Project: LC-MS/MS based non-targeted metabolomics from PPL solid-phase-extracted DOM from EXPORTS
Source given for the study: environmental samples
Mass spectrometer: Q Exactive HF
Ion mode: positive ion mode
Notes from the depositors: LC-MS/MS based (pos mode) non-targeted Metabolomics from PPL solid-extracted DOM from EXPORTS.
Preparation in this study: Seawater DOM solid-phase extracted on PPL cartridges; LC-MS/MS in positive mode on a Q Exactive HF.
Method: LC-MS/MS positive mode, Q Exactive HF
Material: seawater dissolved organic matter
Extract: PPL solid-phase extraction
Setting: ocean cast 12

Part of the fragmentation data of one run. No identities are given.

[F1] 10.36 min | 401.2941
strong (>30%): 74.0970
medium (5-30%): 80.9483 183.1621 341.2073 343.1335
weak (<5%): 57.0706 62.9825 79.0758 312.2989

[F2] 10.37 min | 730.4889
strong (>30%): 74.0971 183.1623
medium (5-30%): 147.1858 185.1591 218.1198 292.2287 650.4506
weak (<5%): 137.9118 269.2946 303.3301 354.8946 433.5280 527.5441 605.4229

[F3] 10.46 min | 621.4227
strong (>30%): 74.0971 183.1625
medium (5-30%): 147.1855 185.1601 621.4224
weak (<5%): 57.0706 295.9250

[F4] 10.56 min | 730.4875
strong (>30%): 74.0971 183.1624
medium (5-30%): 147.1855 185.1593
weak (<5%): 292.2278 294.2259 401.2974 403.2896

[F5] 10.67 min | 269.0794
strong (>30%): 142.9387 269.0799
medium (5-30%): 83.0860
weak (<5%): 52.9558 69.0705 213.1253

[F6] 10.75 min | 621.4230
strong (>30%): 74.0971 183.1626
medium (5-30%): 147.1858 185.1596
weak (<5%): 303.3354

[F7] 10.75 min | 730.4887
strong (>30%): 74.0971 183.1625
medium (5-30%): 147.1858 185.1597
weak (<5%): 57.0705 68.0829 291.0548 292.2293 294.2242

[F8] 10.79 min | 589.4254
strong (>30%): 74.0971 589.4291
medium (5-30%): 303.3420
weak (<5%): 57.0705 136.8992 189.9865 193.2484 199.1763 254.9587 303.3057 410.1236 428.6933

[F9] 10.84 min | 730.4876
strong (>30%): 74.0971 183.1624
medium (5-30%): 147.1857 185.1594 292.2283
weak (<5%): 217.1517 294.2266 401.2933 403.2910

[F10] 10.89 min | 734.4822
strong (>30%): 74.0971 183.1624 185.1593
medium (5-30%): 147.1859
weak (<5%): 75.1003 184.1655 294.2246 296.2209 303.3369 405.2882

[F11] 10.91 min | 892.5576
strong (>30%): 74.0970 183.1623
medium (5-30%): 147.1854 185.1597 292.2280 401.2923 403.2919
weak (<5%): 294.2247 395.8513 629.4385 760.5389

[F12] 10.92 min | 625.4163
strong (>30%): 74.0971 183.1625 185.1594
medium (5-30%): 147.1855 217.2330
weak (<5%): 57.0705 75.1003 168.1850 171.0135 186.1637 303.3268

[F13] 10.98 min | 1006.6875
strong (>30%): 74.0970
medium (5-30%): 386.2725 459.3606
weak (<5%): 183.1622 185.1590

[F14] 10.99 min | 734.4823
strong (>30%): 74.0970 183.1624 185.1594
medium (5-30%): 147.1858
weak (<5%): 75.1006 184.1666 294.2261 303.3325

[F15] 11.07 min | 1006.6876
strong (>30%): 74.0970
medium (5-30%): 386.2729 459.3615
weak (<5%): 303.3177 460.3593

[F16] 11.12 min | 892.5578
strong (>30%): 74.0970 183.1622
medium (5-30%): 147.1857 185.1591 233.7400 292.2263 303.3137 401.2937 403.2906 713.6223
weak (<5%): 134.9967

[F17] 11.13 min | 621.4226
strong (>30%): 74.0971 183.1624
medium (5-30%): 147.1857 185.1594

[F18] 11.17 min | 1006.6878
strong (>30%): 74.0970
medium (5-30%): 386.2724 459.3611

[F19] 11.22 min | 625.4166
strong (>30%): 74.0971 185.1597
medium (5-30%): 96.1176 108.1484 147.1857 171.0147 183.1620 185.1763 198.8433 303.3202
weak (<5%): 68.9137 75.1001

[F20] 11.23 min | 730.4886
strong (>30%): 74.0971 183.1624
medium (5-30%): 147.1857 185.1592
weak (<5%): 292.2276 294.2259 401.2955

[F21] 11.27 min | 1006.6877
strong (>30%): 74.0970
medium (5-30%): 386.2723 459.3613
weak (<5%): 183.1633

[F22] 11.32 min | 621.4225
strong (>30%): 74.0971 183.1625
medium (5-30%): 147.1860 185.1593
weak (<5%): 303.3182

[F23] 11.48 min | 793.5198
strong (>30%): 74.0971 335.1652
medium (5-30%): 376.1913
weak (<5%): 57.0707 89.8714 96.0789 237.2946 270.1751 303.3257 327.2446 353.1745 357.1478 554.4559 694.7494

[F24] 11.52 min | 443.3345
strong (>30%): 443.3363
medium (5-30%): 74.0969 185.0305 216.9515 216.9771 303.3346 385.1798
weak (<5%): 60.9874 127.9590 211.8945 221.1914

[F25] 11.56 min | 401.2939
strong (>30%): 74.0971
medium (5-30%): 80.9486 183.1623 303.3212 401.2914
weak (<5%): 57.0701 147.1859 312.1002 323.3336 332.7180

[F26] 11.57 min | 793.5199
strong (>30%): 74.0971 335.1650
medium (5-30%): 357.1465 376.1920
weak (<5%): 72.9215 104.8656 154.1211 225.1853 305.0968 335.1196 339.0826 410.2551 633.2465 786.3043

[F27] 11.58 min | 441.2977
strong (>30%): 441.2959
medium (5-30%): 74.0968 83.9353 303.3039 303.3392 315.1540

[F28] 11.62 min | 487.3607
strong (>30%): 487.3613
medium (5-30%): 74.0970 133.1009 303.3312
weak (<5%): 77.9467 139.0900 160.0331 192.9231 202.2515

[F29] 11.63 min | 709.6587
strong (>30%): 709.6591
medium (5-30%): 63.9936 74.0973 219.1553 219.1801 304.2560 357.1466
weak (<5%): 127.1090 506.7705

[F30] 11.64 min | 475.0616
strong (>30%): 357.1474
medium (5-30%): 67.9619 74.0969 80.9484 82.9454 161.8083 161.9870 178.8730 219.1187 410.4563

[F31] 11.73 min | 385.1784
strong (>30%): 385.1783
medium (5-30%): 74.0969 224.7517
weak (<5%): 79.0058

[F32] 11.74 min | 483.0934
strong (>30%): 357.1471
medium (5-30%): 80.9486 442.3030
weak (<5%): 89.0600 90.9774 102.1390 114.9643 123.1250 143.8173 303.8889 344.2655 398.1703

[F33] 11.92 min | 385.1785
strong (>30%): 385.1796
medium (5-30%): 74.0972 352.1036
weak (<5%): 82.9715 158.1913 277.9222

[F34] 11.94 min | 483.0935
strong (>30%): 357.1469
medium (5-30%): 80.9486 90.9771 217.0801 217.1053 303.3325
weak (<5%): 58.0244 74.0973 181.2102 207.0070 330.8806 357.1067 398.1711

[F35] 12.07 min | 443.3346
strong (>30%): 443.3363
medium (5-30%): 185.0306 385.1788
weak (<5%): 56.9687 80.9488 195.1169 281.0312 303.3149 330.0978 386.3115

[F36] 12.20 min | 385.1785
strong (>30%): 385.1801
medium (5-30%): 53.9500 74.0446 74.0970 128.0873 288.1265 303.3329 321.7939
weak (<5%): 56.9852 96.9467

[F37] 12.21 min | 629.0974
strong (>30%): 357.1473
medium (5-30%): 74.0970 90.9772 303.3285 425.1345 599.9047
weak (<5%): 59.9485 85.0342 122.8677 257.1641

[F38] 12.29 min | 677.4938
strong (>30%): 74.0971
medium (5-30%): 216.8265 357.1479 409.1736
weak (<5%): 57.0707 67.9463 202.9120 281.2129 303.3325 358.1494

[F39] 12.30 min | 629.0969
strong (>30%): 357.1470
medium (5-30%): 70.1021 74.0972 80.9486 90.9773 205.2470 303.3299 425.1336 437.2201 468.9510 489.4145 534.1102
weak (<5%): 60.9848 148.1253

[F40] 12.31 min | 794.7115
strong (>30%): 513.4394 794.7114
medium (5-30%): 74.0971
weak (<5%): 57.0476 80.9489 228.2085 303.3208 313.9832 335.1660 336.1680 357.1476 500.3862

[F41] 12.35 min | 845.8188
strong (>30%): 74.0970 210.1854
medium (5-30%): 227.2122 474.4296 491.4583
weak (<5%): 75.1003 81.0704 106.8684

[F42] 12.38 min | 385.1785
strong (>30%): 385.1812
medium (5-30%): 144.9125 161.0695 220.0195 303.3258 305.7290 328.3531

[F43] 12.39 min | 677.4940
strong (>30%): 74.0971
medium (5-30%): 303.3194 357.1468
weak (<5%): 50.0281 303.3550

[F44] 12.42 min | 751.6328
strong (>30%): 751.6324
medium (5-30%): 470.3599 472.3756
weak (<5%): 53.0846 80.9482 129.9875 138.1836 214.2157 322.2469

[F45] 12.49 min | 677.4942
strong (>30%): 74.0971
medium (5-30%): 57.0706 110.0142 321.9935 357.1476 409.1725

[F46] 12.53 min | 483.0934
strong (>30%): 357.1475
medium (5-30%): 56.0396 62.9825 80.9484 90.9769 110.9871 166.9560 194.7798 303.3152 357.1002
weak (<5%): 98.8971 287.9602

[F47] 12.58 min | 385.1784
strong (>30%): 216.8962 385.1807
medium (5-30%): 50.9807 52.9061 62.9823 280.2659 303.3281 358.3916

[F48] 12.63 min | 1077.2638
strong (>30%): 1077.2627
medium (5-30%): 96.0897 246.8326 303.3329 524.5566

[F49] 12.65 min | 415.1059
strong (>30%): 357.1472
medium (5-30%): 66.9734 80.9485 82.9456 90.9773 115.8832 203.8442 217.8660 218.1739 218.1996 290.0648 303.3371 321.8472 347.3193 383.4345
weak (<5%): 50.9713

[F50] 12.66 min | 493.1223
strong (>30%): 357.1472
medium (5-30%): 74.0973 83.9862 101.9408 164.1428 303.3191 352.9002 413.3243
weak (<5%): 479.0332

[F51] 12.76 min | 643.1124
strong (>30%): 371.1627
medium (5-30%): 90.9770 303.3272 412.1874 439.1510
weak (<5%): 58.9418 74.0970 99.8637 143.1496 158.9633

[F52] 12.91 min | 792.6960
strong (>30%): 511.4229 513.4385 792.6940
weak (<5%): 88.0747 90.9774 99.1370 265.7428 371.1631 381.9186

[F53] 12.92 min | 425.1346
strong (>30%): 357.1469
medium (5-30%): 217.8370 217.8621 303.3210
weak (<5%): 56.0440 93.0164 269.2282 398.1697

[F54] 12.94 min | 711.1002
strong (>30%): 371.1628
medium (5-30%): 90.9773 158.9648 217.0105 303.3264 439.1502
weak (<5%): 64.9783

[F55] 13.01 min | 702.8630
strong (>30%): 90.9771 158.9642 226.9514 371.1627
medium (5-30%): 80.9485 82.9455 95.9471 97.0258 129.9880 180.7788 245.8319 265.9638 373.1646 395.2780 439.1489

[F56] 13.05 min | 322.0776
strong (>30%): 299.0618
medium (5-30%): 281.0484 283.0306 303.3181

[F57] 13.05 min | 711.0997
strong (>30%): 371.1627
medium (5-30%): 74.0971 90.9771 217.0179 439.1512
weak (<5%): 68.9285 106.9504 253.2668 303.3269 412.1932

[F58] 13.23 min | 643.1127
strong (>30%): 371.1628
medium (5-30%): 90.9771 158.9644 412.1912 439.1507
weak (<5%): 74.0974 303.3333 371.2164 430.1046 483.5355 500.2601 518.2466

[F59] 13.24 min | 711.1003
strong (>30%): 371.1627
medium (5-30%): 90.9772 217.2053 217.2308 303.3404 439.1501
weak (<5%): 80.9484 117.8699 197.9274 206.9557 211.9073 412.1873 572.8145

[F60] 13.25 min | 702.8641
strong (>30%): 90.9773 158.9642 226.9517 371.1623
medium (5-30%): 69.0186 80.9483 82.9456 129.9877 187.9327 294.9402 362.9253 373.1617 439.1504 602.0309
weak (<5%): 51.0167
